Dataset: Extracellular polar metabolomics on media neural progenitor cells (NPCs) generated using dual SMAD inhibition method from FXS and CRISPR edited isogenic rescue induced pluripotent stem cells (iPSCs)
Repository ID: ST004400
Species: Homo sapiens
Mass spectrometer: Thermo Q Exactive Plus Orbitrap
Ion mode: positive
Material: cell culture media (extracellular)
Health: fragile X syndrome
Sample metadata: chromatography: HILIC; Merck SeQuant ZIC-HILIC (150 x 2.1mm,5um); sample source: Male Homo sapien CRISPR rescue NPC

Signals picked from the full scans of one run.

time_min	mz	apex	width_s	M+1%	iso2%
9.77	132.121	2.8e5	24	-	-
9.77	326.228	7.8e4	86	-	-
9.77	119.060	7.2e4	49	-	-
9.77	535.229	6.5e4	30	-	-
9.77	146.137	5.6e4	19	-	-
9.77	128.082	4.8e4	14	-	-
9.79	132.113	4.6e4	21	-	-
9.82	166.064	7.1e4	232	-	-
9.84	88.079	1.0e5	26	-	-
9.84	209.128	5.3e4	24	-	-
9.84	155.982	5.3e4	17	-	-
9.84	171.116	4.8e4	11	-	-
9.84	365.206	4.4e4	26	-	-
9.84	124.112	4.1e4	19	-	-
9.84	257.113	3.4e4	10	-	-
9.86	278.994	7.5e4	60	-	-
9.86	165.068	6.5e4	23	-	-
9.86	129.055	5.8e4	37	-	-
9.86	417.376	5.0e4	11	-	-
9.86	202.921	4.0e4	10	-	-
9.89	182.084	1.8e5	26	-	-
9.89	259.950	7.0e4	56	-	-
9.89	140.959	6.8e4	40	-	-
9.89	256.983	6.6e4	10	-	-
9.89	136.076	6.4e4	29	-	-
9.91	335.944	5.1e4	9	-	-
9.93	221.186	3.1e5	16	-	-
9.93	118.082	1.1e5	49	-	-
9.93	96.958	7.9e4	99	-	-
9.93	298.197	7.1e4	63	-	-
9.93	173.201	5.7e4	42	-	-
9.96	255.154	4.8e4	14	-	-
9.96	213.094	4.4e4	23	-	-
9.96	89.060	4.0e4	11	-	-
9.98	91.095	6.6e4	182	-	-
9.98	220.133	6.6e4	42	-	-
9.98	127.039	6.1e4	9	-	-
10.01	137.984	1.0e5	119	-	-
10.01	278.903	8.4e4	111	-	-
10.03	180.044	6.6e4	42	-	-
